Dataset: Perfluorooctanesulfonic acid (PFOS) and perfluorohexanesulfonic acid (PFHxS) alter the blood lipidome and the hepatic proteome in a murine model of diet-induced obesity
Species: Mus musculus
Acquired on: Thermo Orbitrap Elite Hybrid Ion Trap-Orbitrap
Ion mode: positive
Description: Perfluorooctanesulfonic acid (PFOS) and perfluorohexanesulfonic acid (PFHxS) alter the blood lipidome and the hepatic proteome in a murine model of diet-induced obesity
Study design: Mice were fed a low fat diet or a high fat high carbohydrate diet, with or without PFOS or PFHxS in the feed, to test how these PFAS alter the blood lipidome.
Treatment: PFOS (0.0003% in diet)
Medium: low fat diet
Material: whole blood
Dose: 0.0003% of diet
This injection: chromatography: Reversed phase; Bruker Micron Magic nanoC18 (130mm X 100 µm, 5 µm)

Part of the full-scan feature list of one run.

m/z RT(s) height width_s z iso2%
1266.320 2594 2.3e3 24 - -
517.122 2594 2.3e3 20 - -
876.178 2594 2.2e3 44 - -
603.533 2594 2.0e3 37 - -
363.344 2598 5.9e3 24 - -
355.388 2598 2.5e3 70 - -
858.184 2598 2.4e3 24 - -
1156.276 2598 2.3e3 44 - -
354.601 2598 2.3e3 32 - -
409.115 2603 5.7e3 52 - -
355.557 2603 2.7e3 20 - -
785.128 2603 2.6e3 49 - -
494.050 2603 2.0e3 41 - -
1007.240 2603 1.6e3 35 - -
353.267 2607 1.6e4 16 - -
538.144 2607 3.0e3 52 - -
424.098 2607 2.9e3 60 - -
787.108 2607 2.9e3 52 - -
355.523 2607 2.7e3 24 - -
355.568 2607 2.6e3 80 - -
354.579 2607 2.1e3 40 - -
483.133 2610 1.7e4 49 1 16
567.269 2610 1.0e4 24 - -
355.477 2610 3.6e3 40 - -
367.336 2610 3.5e3 65 - -
693.141 2610 3.0e3 48 - -
605.154 2610 2.2e3 78 - -
453.218 2615 3.1e3 32 - -
354.572 2623 2.3e3 87 - -
453.140 2626 1.3e4 16 1 -
482.284 2626 1.0e4 33 - -
372.257 2630 4.7e3 12 - -
909.256 2630 3.9e3 64 - -
1082.258 2630 2.1e3 33 - -
1224.342 2630 1.9e3 32 - -
539.241 2635 1.4e4 25 - -
355.338 2635 3.6e3 69 - -
354.613 2635 3.0e3 37 - -
417.040 2639 2.2e4 83 - -
527.158 2639 1.4e4 28 1 -
491.034 2639 8.5e3 48 - -
355.332 2639 7.3e3 68 - -
858.203 2639 7.2e3 67 1 -
354.806 2639 7.2e3 28 1 -
603.155 2639 7.1e3 71 1 -
355.501 2639 6.4e3 17 - -
649.123 2639 6.3e3 52 - -
354.642 2639 5.3e3 51 - -
411.096 2639 5.2e3 28 - -
383.101 2639 4.7e3 90 - -
609.988 2639 4.7e3 20 - -
386.180 2639 4.3e3 48 - -
784.185 2639 4.3e3 35 - -
428.739 2639 4.3e3 17 - -
355.440 2639 4.2e3 71 - -
483.287 2639 4.1e3 21 - -
677.175 2639 4.0e3 55 - -
525.375 2639 3.9e3 44 - -
401.342 2639 3.8e3 35 - -
354.626 2639 3.7e3 28 - -
429.436 2639 3.7e3 16 - -
355.641 2639 3.6e3 39 - -
683.006 2639 3.4e3 99 - -
617.117 2639 3.4e3 25 - -
370.085 2639 3.4e3 33 - -
853.247 2639 3.4e3 39 - -
839.192 2639 3.3e3 32 - -
443.068 2639 3.3e3 55 - -
354.708 2639 3.3e3 33 - -
354.736 2639 3.3e3 64 - -
838.195 2639 3.2e3 40 - -
619.134 2639 3.2e3 90 - -
913.192 2639 3.1e3 96 - -
477.036 2639 3.0e3 52 - -
657.453 2639 3.0e3 63 - -
981.278 2639 2.9e3 43 - -
814.630 2639 2.9e3 28 - -
684.006 2639 2.9e3 17 - -
439.357 2639 2.7e3 25 - -
910.235 2639 2.7e3 28 - -
567.072 2639 2.6e3 36 - -
412.133 2639 2.5e3 44 - -
513.143 2639 2.5e3 36 - -
701.479 2639 2.4e3 36 - -
639.142 2639 2.4e3 33 - -
933.220 2639 2.3e3 21 - -
762.599 2639 2.2e3 44 - -
355.325 2643 4.4e3 51 - -
355.401 2643 4.1e3 51 - -
354.744 2643 3.7e3 60 - -
478.996 2643 3.4e3 28 - -
354.661 2643 3.3e3 79 - -
1294.363 2643 2.2e3 24 - -
354.692 2647 3.5e3 60 - -
909.237 2647 2.5e3 59 - -
582.119 2651 2.6e3 35 - -
397.274 2654 8.1e3 35 - -
419.038 2654 4.5e3 55 - -
802.160 2654 3.9e3 18 - -
859.163 2654 3.2e3 47 - -
355.504 2654 2.9e3 19 - -
550.626 2654 2.4e3 43 - -
611.166 2657 2.7e4 19 1 29
685.185 2657 2.5e4 15 - -
363.250 2657 8.4e3 27 - -
354.607 2657 6.3e3 39 1 -
384.041 2657 5.6e3 31 - -
355.597 2657 5.1e3 47 - -
511.219 2657 4.7e3 31 - -
354.771 2657 4.6e3 48 - -
355.346 2657 4.2e3 35 - -
428.475 2657 4.2e3 18 - -
355.416 2657 4.1e3 51 - -
355.606 2657 3.6e3 27 - -
355.423 2657 3.5e3 147 - -
354.683 2657 3.5e3 39 - -
399.039 2657 3.5e3 51 - -
355.542 2657 3.1e3 27 - -
354.599 2657 3.1e3 22 - -
459.135 2657 2.8e3 27 - -
428.545 2657 2.7e3 27 - -
385.177 2662 1.6e4 48 - -
464.130 2662 7.0e3 57 - -
414.063 2662 6.1e3 72 - -
465.127 2662 5.6e3 36 - -
354.709 2662 5.5e3 39 - -
354.716 2662 4.9e3 26 - -
355.373 2662 4.7e3 52 - -
428.610 2662 4.6e3 20 - -
355.358 2662 3.7e3 48 - -
354.723 2662 3.3e3 51 - -
354.783 2662 2.9e3 51 - -
389.112 2666 2.2e4 47 1 18
354.193 2666 1.4e4 20 - -
375.077 2666 1.3e4 56 - -
427.923 2666 9.6e3 72 - -
355.536 2666 4.7e3 26 - -
355.494 2666 4.2e3 64 - -
357.956 2666 4.2e3 20 - -
370.164 2666 3.7e3 23 - -
432.265 2666 3.5e3 27 - -
354.788 2666 3.1e3 52 - -
355.548 2666 2.9e3 26 - -
354.576 2666 2.9e3 22 - -
631.191 2670 1.2e4 52 - -
355.530 2670 5.4e3 43 - -
355.365 2670 5.0e3 48 - -
355.433 2670 3.7e3 73 - -
354.654 2670 3.5e3 87 - -
355.351 2670 3.4e3 52 - -
449.121 2674 1.1e4 36 - -
354.670 2674 4.1e3 33 - -
355.599 2674 3.7e3 27 - -
416.072 2678 1.3e4 25 - -
417.070 2678 1.0e4 41 - -
414.057 2678 6.7e3 64 - -
429.602 2678 4.3e3 37 - -
411.096 2678 3.3e3 29 - -
420.030 2678 3.2e3 85 - -
429.575 2678 2.9e3 52 - -
639.627 2682 2.5e4 29 1 -
686.185 2682 2.2e4 17 1 -
381.297 2682 1.8e4 25 - -
478.190 2682 1.7e4 40 1 -
811.601 2682 1.2e4 33 - -
603.155 2682 1.1e4 17 - -
784.584 2682 8.8e3 62 - -
462.948 2682 8.3e3 21 - -
514.165 2682 7.5e3 33 - -
517.121 2682 6.7e3 29 - -
876.178 2682 5.9e3 29 - -
397.347 2682 5.7e3 52 - -
519.101 2682 5.6e3 40 - -
404.979 2682 5.1e3 97 - -
391.285 2682 5.1e3 29 - -
478.997 2682 4.5e3 25 - -
525.112 2682 4.4e3 25 - -
531.101 2682 4.4e3 56 - -
370.355 2682 4.3e3 29 - -
485.114 2682 4.1e3 45 - -
429.629 2682 3.9e3 36 - -
443.068 2682 3.8e3 21 - -
471.135 2682 3.6e3 21 - -
399.326 2682 3.5e3 25 - -
397.117 2686 8.7e3 50 - -
435.086 2686 4.0e3 77 - -
429.439 2686 3.5e3 41 - -
385.117 2686 3.4e3 29 - -
444.104 2686 3.4e3 76 - -
428.559 2686 3.1e3 33 - -
469.117 2695 1.9e4 37 1 -
365.320 2695 1.5e4 66 - -
369.086 2699 2.4e4 103 1 -
362.341 2703 2.3e4 46 - -
370.121 2715 8.5e3 54 - -
780.208 2715 6.6e3 16 - -
433.089 2720 2.9e4 20 - -
567.270 2720 2.0e4 21 - -
628.513 2720 1.1e4 17 - -
508.083 2720 8.7e3 45 - -
417.017 2720 8.2e3 82 - -
523.133 2720 8.0e3 45 - -
421.992 2720 6.2e3 53 - -
476.039 2720 5.9e3 114 - -
626.038 2720 5.1e3 87 - -
980.275 2724 2.4e4 29 - -
909.236 2724 2.2e4 29 1 -
513.143 2724 2.2e4 29 1 -
489.091 2724 1.5e4 25 1 -
723.142 2724 1.4e4 29 - -
571.185 2724 1.3e4 29 - -
1057.272 2724 1.2e4 29 1 -
945.197 2724 1.2e4 20 1 -
573.146 2724 1.1e4 29 - -
760.199 2724 9.1e3 33 1 -
785.130 2724 9.0e3 37 1 -
617.172 2724 8.9e3 29 - -
853.228 2724 8.4e3 20 - -
457.083 2724 7.9e3 90 - -
559.131 2724 7.4e3 57 - -
623.076 2724 7.3e3 33 - -
536.967 2724 6.9e3 45 - -
413.266 2724 6.4e3 37 - -
609.988 2724 5.9e3 78 - -
981.277 2728 3.1e4 37 1 30
1061.227 2728 2.9e4 16 1 79
677.175 2728 2.8e4 25 1 37
1095.255 2728 2.7e4 29 - -
693.116 2728 2.6e4 29 1 35
788.615 2728 2.5e4 37 1 -
908.236 2728 2.4e4 29 - -
538.144 2728 2.4e4 20 1 -
765.155 2728 2.2e4 25 1 -
565.054 2728 2.2e4 33 1 35
1059.249 2728 2.1e4 16 1 -
778.229 2728 2.1e4 24 - -
713.090 2728 2.1e4 29 1 46
617.118 2728 2.0e4 25 - -
810.599 2728 2.0e4 33 - -
782.568 2728 1.9e4 29 1 -
1294.361 2728 1.8e4 33 1 -
987.208 2728 1.8e4 20 1 -
767.134 2728 1.7e4 29 - -
759.571 2728 1.6e4 37 - -
1054.294 2728 1.6e4 25 1 90
760.584 2728 1.6e4 29 - -
485.129 2728 1.5e4 29 - -
801.160 2728 1.5e4 25 1 -
491.036 2728 1.4e4 49 - -
949.196 2728 1.4e4 25 1 -
433.065 2728 1.2e4 37 - -
525.111 2728 1.2e4 20 - -
1133.267 2728 1.1e4 20 1 -
1169.274 2728 1.1e4 25 1 65
990.209 2728 1.1e4 25 - -
827.191 2728 1.1e4 29 - -
721.201 2728 1.1e4 25 - -
1373.334 2728 1.0e4 20 - -
983.253 2728 1.0e4 20 1 -
786.599 2728 9.9e3 70 2 -
1376.335 2728 9.2e3 20 - -
982.252 2728 9.2e3 20 - -
663.160 2728 8.9e3 45 - -
753.173 2728 8.3e3 49 1 -
581.084 2728 8.1e3 29 - -
619.133 2728 7.8e3 33 - -
493.014 2728 7.6e3 41 - -
699.056 2728 7.5e3 78 - -
788.109 2728 6.1e3 37 - -
683.006 2728 5.8e3 45 - -
544.135 2732 1.4e4 16 1 -
507.066 2732 1.2e4 29 - -
640.072 2732 1.1e4 33 - -
578.157 2732 7.7e3 16 - -
593.596 2732 7.6e3 66 - -
641.068 2732 7.6e3 53 - -
385.117 2744 7.8e3 20 - -
466.129 2744 5.7e3 20 - -
402.021 2744 4.3e3 33 - -
930.265 2748 6.7e3 16 - -
400.005 2752 4.5e3 24 - -
375.102 2764 6.2e3 16 - -
354.193 2764 5.9e3 45 - -
411.133 2768 1.1e4 53 - -
1134.269 2768 6.0e3 33 - -
911.253 2773 7.0e3 25 - -
1296.361 2777 1.9e4 62 - -
982.275 2777 1.3e4 70 1 -
1157.274 2777 9.2e3 106 - -
1056.295 2777 6.7e3 62 - -
767.153 2777 5.7e3 41 - -
1370.379 2777 5.5e3 45 - -
1377.334 2777 5.2e3 37 - -
1128.313 2777 5.2e3 41 - -
414.057 2777 4.3e3 53 - -
913.191 2781 3.0e4 66 - -
1081.258 2781 2.4e4 82 1 -
985.231 2781 1.8e4 49 1 -
980.275 2781 1.7e4 74 - -
1230.296 2781 1.5e4 78 - -
1062.227 2781 1.4e4 82 - -
1054.294 2781 1.2e4 62 - -
841.189 2781 1.2e4 70 - -
989.209 2781 7.5e3 66 - -
1059.272 2781 6.4e3 33 - -
1129.314 2781 6.1e3 41 1 -
1061.250 2781 6.0e3 29 - -
587.161 2785 2.8e4 45 1 -
636.162 2785 1.7e4 49 - -
414.270 2785 1.4e4 21 - -
693.152 2785 1.3e4 45 - -
984.253 2785 7.1e3 70 - -
788.108 2785 6.8e3 33 - -
1133.267 2785 6.3e3 41 - -
567.050 2785 6.1e3 29 - -
679.173 2798 6.9e3 41 - -
439.203 2802 2.4e4 94 - -
579.534 2802 7.9e3 148 - -
524.116 2802 7.7e3 33 - -
725.138 2805 3.0e4 66 1 -
693.116 2805 2.7e4 41 1 42
650.178 2805 2.6e4 49 - -
1223.341 2805 2.4e4 62 1 32
677.175 2805 2.2e4 53 - -
1156.276 2805 2.1e4 70 - -
909.234 2805 1.6e4 58 - -
433.064 2805 1.6e4 20 - -
987.209 2805 1.6e4 66 - -
982.254 2805 1.3e4 24 1 -
687.441 2805 9.3e3 49 - -
688.161 2805 9.1e3 33 - -
989.188 2805 9.0e3 74 1 -
508.083 2805 8.1e3 53 - -
699.056 2805 7.4e3 66 - -
853.227 2805 7.4e3 62 - -
715.087 2805 7.0e3 49 - -
786.182 2805 5.7e3 24 - -
1229.296 2809 2.6e4 86 - -
1303.316 2809 1.8e4 74 1 -
571.184 2809 1.7e4 78 1 -
1063.226 2809 1.5e4 82 - -
416.073 2809 1.3e4 99 - -
529.120 2809 1.1e4 37 - -
1151.323 2809 9.0e3 49 - -
1373.335 2809 8.2e3 91 - -
1231.295 2809 7.0e3 78 - -
493.014 2809 5.6e3 24 - -
375.077 2834 2.8e4 209 - -
489.091 2834 2.8e4 110 - -
363.022 2834 2.5e4 33 - -
383.141 2834 2.4e4 16 - -
383.331 2834 2.2e4 16 - -
716.226 2834 1.7e4 16 - -
384.041 2834 1.7e4 16 - -
692.142 2834 1.5e4 25 - -
691.134 2834 1.4e4 17 - -
366.013 2834 1.4e4 12 - -
414.057 2834 1.3e4 37 - -
429.735 2834 1.1e4 29 - -
714.090 2834 1.0e4 131 - -
440.206 2834 1.0e4 25 - -
655.102 2834 8.9e3 69 - -
631.188 2846 8.6e3 40 - -
737.178 2846 7.5e3 16 - -
1075.303 2851 2.8e4 24 1 -
945.196 2851 2.6e4 24 1 75
1302.316 2851 2.5e4 28 - -
1150.321 2851 2.1e4 48 - -
1295.362 2851 1.9e4 44 - -
765.155 2851 1.9e4 24 - -
1061.227 2851 1.8e4 44 - -
910.233 2851 1.5e4 61 - -
1060.249 2851 1.3e4 16 - -
1055.295 2851 1.3e4 48 - -
1375.335 2851 1.2e4 131 1 -
988.209 2851 1.2e4 135 - -
1064.227 2851 9.4e3 94 - -
1002.284 2851 7.0e3 28 - -
633.111 2854 1.3e4 44 - -
735.492 2859 6.4e3 24 - -
652.193 2862 1.5e4 36 1 -
736.541 2862 1.1e4 36 - -
638.214 2862 9.4e3 32 - -
715.088 2862 7.7e3 28 - -
567.051 2862 7.6e3 40 - -
771.077 2862 7.5e3 97 - -
1025.237 2866 7.7e3 20 - -
936.218 2871 2.8e4 48 - -
908.236 2871 2.2e4 53 1 -
948.195 2871 1.5e4 69 - -
827.191 2871 7.1e3 45 - -
753.611 2871 5.7e3 40 - -
1000.785 2875 3.0e4 32 1 24
989.189 2875 1.1e4 65 1 -
616.176 2875 1.1e4 105 - -
965.293 2875 9.7e3 29 1 69
541.174 2875 8.7e3 49 - -
821.207 2875 7.5e3 32 - -
853.229 2878 1.7e4 65 - -
980.330 2878 1.1e4 28 - -
